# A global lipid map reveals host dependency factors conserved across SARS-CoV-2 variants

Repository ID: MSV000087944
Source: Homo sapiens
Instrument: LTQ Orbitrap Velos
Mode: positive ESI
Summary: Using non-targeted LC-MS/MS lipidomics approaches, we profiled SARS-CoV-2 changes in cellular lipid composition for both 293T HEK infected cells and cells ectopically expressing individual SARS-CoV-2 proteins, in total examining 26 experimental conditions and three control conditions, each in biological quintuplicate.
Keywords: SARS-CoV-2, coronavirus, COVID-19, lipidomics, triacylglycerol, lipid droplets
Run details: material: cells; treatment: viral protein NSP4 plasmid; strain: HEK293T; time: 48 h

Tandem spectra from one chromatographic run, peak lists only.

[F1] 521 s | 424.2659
105.0370 115, 225.0857 349, 301.1349 999, 329.2006 76

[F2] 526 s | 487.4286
230.1740 332, 240.2023 999, 248.2238 57, 271.2396 200, 346.2797 61, 444.3100 78, 469.3067 148

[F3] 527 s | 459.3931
369.3339 116, 403.2704 49, 441.3956 142, 442.2749 999

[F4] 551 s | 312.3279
268.2650 224, 312.3279 999

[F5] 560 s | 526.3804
184.0227 377, 185.0318 149, 186.1533 54, 507.4131 715, 508.4086 999, 509.4575 47

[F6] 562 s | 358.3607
106.0871 40, 115.0907 359, 116.1357 147, 130.0621 148, 131.0758 85, 145.0959 75, 147.1594 166, 261.1772 58, 268.3237 171, 296.2911 168, 297.2243 999, 298.2393 59, 339.3292 600, 340.3575 313, 341.2585 64

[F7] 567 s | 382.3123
159.2002 72, 173.1565 50, 300.2452 999, 301.2725 62, 322.3072 54, 363.3831 200, 364.3584 205, 365.3177 46

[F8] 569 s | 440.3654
283.1112 60, 353.3532 54, 366.3094 42, 377.1535 89, 380.2002 112, 381.2103 84, 382.3961 157, 394.4363 60, 397.3565 40, 401.4808 63, 404.3652 44, 408.4863 45, 421.5003 215, 422.4063 999, 423.4070 399, 424.1238 41, 432.0076 126

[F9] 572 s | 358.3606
88.1120 73, 89.1214 74, 115.1098 369, 116.1248 188, 130.0602 183, 145.1535 95, 147.1341 116, 241.2759 79, 260.2147 47, 266.2289 43, 268.3069 329, 269.2945 390, 273.0314 74, 297.3418 949, 298.3013 96, 314.3366 46, 339.3459 999, 340.3911 405, 341.3353 51

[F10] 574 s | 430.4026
262.0844 53, 298.3067 43, 311.3268 214, 326.1725 47, 341.0815 72, 342.0845 255, 344.3350 51, 345.0120 49, 357.3313 41, 370.3568 109, 372.3652 999, 373.2953 66, 384.4023 53, 398.3279 43, 400.6860 77, 412.3365 181, 413.4134 238

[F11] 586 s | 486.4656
90.0709 68, 102.1283 999, 160.0349 62, 193.7976 72, 205.9474 67, 244.2225 65, 274.0221 76, 280.7136 65, 323.9827 81, 380.7495 68, 405.7093 64, 465.1404 69, 477.7060 81

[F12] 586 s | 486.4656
175.1788 48, 217.2421 51, 222.2538 49, 264.0919 50, 271.2217 158, 272.3105 50, 276.3316 43, 328.2102 107, 345.2679 130, 360.3358 303, 374.2791 52, 385.3611 999, 387.2387 44, 398.4464 159, 399.7523 159, 401.2515 133, 404.1862 108, 422.4309 62, 427.1854 116, 428.3196 273, 429.3811 76, 430.2413 53, 441.0286 44, 444.3251 128, 451.4677 41, 469.4109 308, 477.3528 90, 486.4721 112

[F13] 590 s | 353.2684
128.9541 11, 178.1713 5, 180.1112 5, 311.8381 6, 322.3140 8, 328.2548 5, 336.3250 9, 353.2681 999

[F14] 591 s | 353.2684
110.9967 65, 128.9440 59, 137.1772 54, 151.1223 236, 163.2141 50, 165.1244 64, 200.2283 51, 205.2013 51, 209.0909 85, 225.2344 57, 227.1201 92, 232.8683 79, 235.2155 91, 236.2695 60, 256.2341 105, 261.3133 158, 263.3150 84, 267.2139 110, 271.0384 52, 279.3064 398, 281.3097 200, 291.2845 49, 293.1982 69, 309.1361 123, 311.1638 131, 322.4015 694, 335.3365 947, 336.3442 999

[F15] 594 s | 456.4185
271.1734 44, 297.3610 98, 313.1569 111, 332.8660 48, 362.4461 158, 371.1582 162, 374.3120 106, 375.1605 57, 395.6510 56, 396.3152 235, 398.3121 999, 438.4541 123, 439.4384 177, 447.8068 47

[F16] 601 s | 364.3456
253.2677 73, 254.2798 233, 271.3203 232, 272.3004 999, 290.2978 666, 345.3747 198, 346.3440 560

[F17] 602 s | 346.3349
95.0704 54, 97.1336 57, 121.1297 74, 135.0991 120, 136.1250 40, 149.1140 44, 253.2921 106, 254.2866 366, 271.3377 273, 272.3255 999, 290.3214 164, 328.3705 75

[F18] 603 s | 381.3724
91.1213 405, 105.1120 353, 118.1609 357, 164.9537 366, 199.1093 525, 250.1907 376, 323.9890 449, 364.3033 999

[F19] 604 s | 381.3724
289.1482 42, 345.3065 82, 346.3391 205, 363.1293 289, 364.2836 999

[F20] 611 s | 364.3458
254.3148 204, 271.3036 298, 272.3196 999, 290.1909 794, 345.4290 197, 346.3777 711

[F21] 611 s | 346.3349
83.1197 85, 85.0999 103, 87.0583 70, 95.1206 44, 101.1064 74, 107.0848 44, 110.1265 90, 121.1628 78, 122.1073 58, 136.0206 126, 169.2058 129, 180.1920 66, 185.0867 100, 210.1330 47, 218.0491 60, 232.7626 82, 252.2878 74, 254.2739 999, 260.0124 66, 261.1193 61, 271.2438 540, 279.1469 85, 286.2902 97, 288.1841 139, 290.2481 260, 298.2586 502, 327.3411 78, 328.3311 683

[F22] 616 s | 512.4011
105.0538 203, 106.0132 86, 240.2128 40, 269.2887 66, 270.3125 44, 294.3365 122, 295.2369 179, 431.1616 70, 435.4485 54, 452.4327 132, 453.3614 80, 454.4190 92, 494.3784 999, 495.3453 384

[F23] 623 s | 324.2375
135.0812 999, 324.2375 190

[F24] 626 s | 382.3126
216.1520 243, 217.1242 88, 363.3936 41, 364.3118 999, 365.3049 116

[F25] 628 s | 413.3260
94.0920 139, 129.0512 160, 129.9464 190, 131.1270 177, 132.9924 124, 157.1676 91, 163.1799 98, 171.1732 143, 255.2484 102, 265.2485 125, 268.3009 90, 273.2821 122, 280.9915 119, 285.2892 135, 301.2953 312, 307.0744 93, 310.0242 94, 311.2448 112, 329.1656 162, 331.2134 145, 336.2882 100, 345.1396 207, 350.3165 122, 355.3697 201, 367.4220 116, 369.1100 116, 370.2332 303, 395.3664 999

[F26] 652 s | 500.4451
327.3290 44, 357.3314 50, 415.2917 92, 418.2733 51, 441.3260 177, 442.3791 999, 443.2516 55, 482.5141 122, 483.3384 162

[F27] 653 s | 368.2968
216.2272 185, 217.1780 103, 286.1193 49, 308.3248 44, 310.3704 70, 350.3269 999, 351.4016 177

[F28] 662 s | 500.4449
242.1883 45, 357.2675 81, 413.5044 41, 441.4121 44, 442.3163 999, 482.2263 120, 483.3171 143, 491.8919 54

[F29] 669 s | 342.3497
110.8759 374, 134.9521 376, 150.0460 459, 270.3257 408, 283.2644 999, 320.3390 384, 324.0084 425, 324.3264 679, 325.7834 432

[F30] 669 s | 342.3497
92.1271 61, 95.1337 173, 96.1241 72, 119.0046 155, 123.1219 72, 168.1704 167, 181.1082 305, 206.1584 116, 246.2716 49, 256.1722 98, 263.2098 118, 282.3053 508, 297.2973 277, 304.3635 117, 310.3674 48, 324.3524 999, 336.2790 74

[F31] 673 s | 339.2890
81.0185 109, 83.0876 85, 87.1073 128, 109.1434 144, 114.1102 85, 136.9681 59, 165.1905 65, 177.1655 81, 191.1797 44, 205.2616 102, 221.1933 48, 243.2718 60, 247.2517 446, 265.3204 999, 275.2810 75, 279.3055 219, 289.3362 93, 294.2429 62, 296.3067 81, 303.2052 250, 304.1706 40, 310.3351 155, 311.6744 41, 321.3756 638, 322.3474 915, 323.2376 71

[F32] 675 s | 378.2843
100.1126 999, 135.0812 927, 378.2860 573

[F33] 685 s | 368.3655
120.0404 110, 128.9542 117, 230.8120 117, 269.1912 400, 309.2806 288, 316.7509 118, 322.8406 99, 324.3277 999

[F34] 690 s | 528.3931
131.1565 54, 252.0173 44, 264.2077 46, 295.2722 999, 311.2775 87, 330.3684 77, 340.3618 82, 369.2246 58, 371.2087 45, 377.9209 79, 385.3954 63, 393.7388 53, 400.7188 44, 405.2943 48, 424.0154 43, 440.3022 56, 443.3202 82, 446.3589 118, 466.5661 48, 470.5160 214, 471.3415 90, 493.5279 66, 500.7120 43, 509.4864 70, 510.4248 212, 511.4973 405, 519.2362 933, 520.1179 154

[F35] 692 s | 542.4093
183.0097 130, 215.1663 75, 235.2640 108, 236.1998 102, 255.1435 69, 259.2786 159, 287.2910 121, 295.2004 383, 305.3661 79, 385.0490 161, 417.6997 89, 423.4992 152, 435.2635 127, 440.3980 96, 441.2524 83, 458.4006 126, 460.3897 140, 461.1188 222, 468.2926 103, 479.2141 103, 481.3229 76, 482.3340 227, 484.4095 298, 498.4176 81, 500.3277 141, 501.4301 77, 524.4849 999, 525.4607 221

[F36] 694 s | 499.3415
181.0379 152, 239.2713 152, 251.1293 134, 311.1288 169, 327.1291 218, 332.3428 95, 333.2523 125, 357.2712 211, 358.3246 130, 359.1972 190, 363.8783 207, 366.9418 99, 375.1837 113, 382.8611 428, 384.3067 179, 401.4239 126, 414.1701 202, 415.2197 186, 417.1094 420, 425.4565 306, 439.2471 687, 441.2686 870, 457.2817 114, 467.4004 101, 471.4278 110, 480.5402 151, 481.3389 999, 482.3880 136

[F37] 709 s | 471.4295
156.1856 42, 297.9120 46, 304.1941 74, 329.3181 205, 366.4086 41, 372.3223 86, 389.0865 79, 410.4489 49, 413.3245 999, 414.1284 72, 453.3246 173, 454.3002 86, 463.0858 55

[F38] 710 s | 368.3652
88.1114 250, 95.0950 173, 98.0723 76, 121.1581 163, 149.1766 243, 181.9822 300, 192.9615 164, 199.8612 174, 207.0354 257, 227.1297 90, 233.1957 87, 244.2482 196, 255.1520 191, 283.1744 94, 286.1341 133, 287.1889 134, 297.3076 67, 301.1775 92, 308.1490 123, 309.3717 850, 310.3604 130, 324.3440 397, 327.1308 114, 329.2019 83, 333.1776 109, 336.3000 103, 350.2245 999, 351.1581 281

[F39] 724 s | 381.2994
380.2681 11, 380.3521 999, 381.3029 179, 381.3539 261

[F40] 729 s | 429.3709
165.1496 221, 193.0000 81, 235.1870 153, 251.1171 147, 261.1484 73, 265.0467 79, 277.1779 109, 286.6882 74, 289.0753 154, 312.0380 84, 318.9572 320, 338.2190 89, 341.0605 999, 344.3021 126, 345.0389 176, 347.2987 86, 359.0842 149, 367.2427 87, 369.2020 209, 371.1311 504, 372.2557 82, 393.4801 90, 397.3470 98, 404.7426 113, 411.1796 928, 412.2932 520, 414.1690 107, 415.2041 96

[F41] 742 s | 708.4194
183.9939 534, 322.2240 97, 334.3152 112, 353.2200 97, 360.0537 70, 365.2905 123, 378.2163 124, 394.3066 93, 395.4009 84, 402.2714 67, 409.2810 227, 426.3378 85, 437.2424 92, 474.7961 65, 552.2267 101, 567.5451 420, 592.3523 266, 610.2906 93, 621.4347 999, 622.8877 119, 632.4500 315, 642.0492 163, 647.5401 87, 650.3484 202, 672.3162 70, 676.2593 117, 690.6546 434, 691.4921 604

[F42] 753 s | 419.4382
419.2791 140, 419.3301 12, 419.4382 999, 419.5206 15

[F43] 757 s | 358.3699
116.1569 81, 157.0552 53, 248.2302 74, 266.2844 72, 268.3179 141, 269.1684 129, 281.2309 78, 340.3745 999, 341.2660 194

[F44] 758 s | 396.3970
90.0128 552, 121.9111 495, 122.9246 572, 163.1125 531, 164.9573 639, 174.8069 637, 182.1173 586, 203.8628 552, 257.2163 563, 265.7565 641, 298.9893 791, 322.8294 544, 336.3297 999, 358.3575 971, 396.3914 762

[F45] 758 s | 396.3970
88.1114 137, 123.1141 195, 134.1568 93, 140.0650 86, 144.0856 156, 209.2591 84, 216.0527 101, 229.0847 57, 257.0604 200, 258.1755 99, 267.0998 110, 278.9491 121, 281.3483 65, 285.1818 106, 307.3329 80, 310.2176 57, 314.1711 184, 320.2590 88, 326.6994 89, 336.2202 779, 338.3108 209, 351.8098 56, 360.2756 163, 361.0836 68, 364.3601 277, 366.9794 115, 378.4667 999, 379.3177 789

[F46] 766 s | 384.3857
88.1197 552, 102.0226 95, 111.1304 94, 131.0521 95, 159.0821 121, 162.9888 117, 217.1997 116, 219.2221 133, 227.1487 120, 237.2043 108, 248.1899 101, 260.1345 108, 279.2713 90, 296.2833 120, 298.1720 98, 299.0735 112, 302.9036 97, 323.3925 110, 324.2282 494, 325.3329 217, 326.2664 167, 328.2873 110, 338.3949 541, 348.2504 255, 352.2939 136, 353.3908 193, 366.4264 896, 367.2619 999

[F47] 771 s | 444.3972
168.1211 123, 170.1491 119, 179.2049 128, 204.1965 157, 219.9765 134, 223.2036 123, 247.2178 294, 271.2870 117, 298.1288 142, 301.3199 144, 306.2879 330, 325.3841 413, 328.2014 315, 338.4009 183, 356.3930 103, 357.3640 310, 359.2752 117, 363.4273 331, 367.3627 193, 370.3643 231, 384.4547 231, 386.3625 798, 409.3776 148, 410.8360 114, 415.4414 251, 426.3905 581, 427.3009 999, 428.3032 107

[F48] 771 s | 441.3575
133.1608 68, 165.0465 66, 177.0437 60, 209.0410 59, 221.0512 63, 267.1871 40, 301.3235 44, 315.1376 999, 338.3932 59, 357.3282 72, 367.2996 60, 423.4107 226, 424.3456 63

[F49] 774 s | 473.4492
119.9922 46, 181.0543 40, 270.2616 41, 272.2890 56, 281.2689 101, 284.7228 83, 299.1500 89, 306.1713 78, 313.0814 46, 315.1997 56, 332.2029 45, 352.0735 53, 361.2186 246, 386.4757 44, 390.9730 62, 411.4032 57, 415.2913 116, 416.7008 144, 417.3009 999, 420.2328 53, 441.3741 43, 442.3210 175, 442.9644 78, 455.3767 187, 456.4336 178

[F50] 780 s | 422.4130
124.8701 50, 155.0383 211, 166.0854 60, 200.1277 79, 240.2815 83, 249.1810 80, 259.3099 83, 287.0278 60, 290.6943 95, 298.1535 104, 307.0161 55, 309.2499 70, 312.2301 116, 325.2727 106, 335.8514 44, 338.0348 62, 340.2759 190, 351.2949 118, 357.9476 100, 364.3209 639, 376.3807 57, 386.2968 133, 387.7616 172, 394.4168 85, 404.4064 999, 405.2146 285

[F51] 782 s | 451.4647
123.1578 46, 163.0042 80, 185.2290 407, 207.1067 71, 252.3179 66, 271.3352 88, 283.3445 85, 298.8604 59, 303.2537 71, 308.2516 80, 314.3190 94, 337.2203 81, 339.4214 47, 365.2493 107, 367.0321 61, 369.0411 447, 369.6780 65, 380.0041 150, 381.3213 92, 383.1418 91, 391.1060 311, 392.4406 124, 403.1534 73, 406.3556 166, 419.4551 87, 433.3050 999, 434.3683 366, 435.0616 228
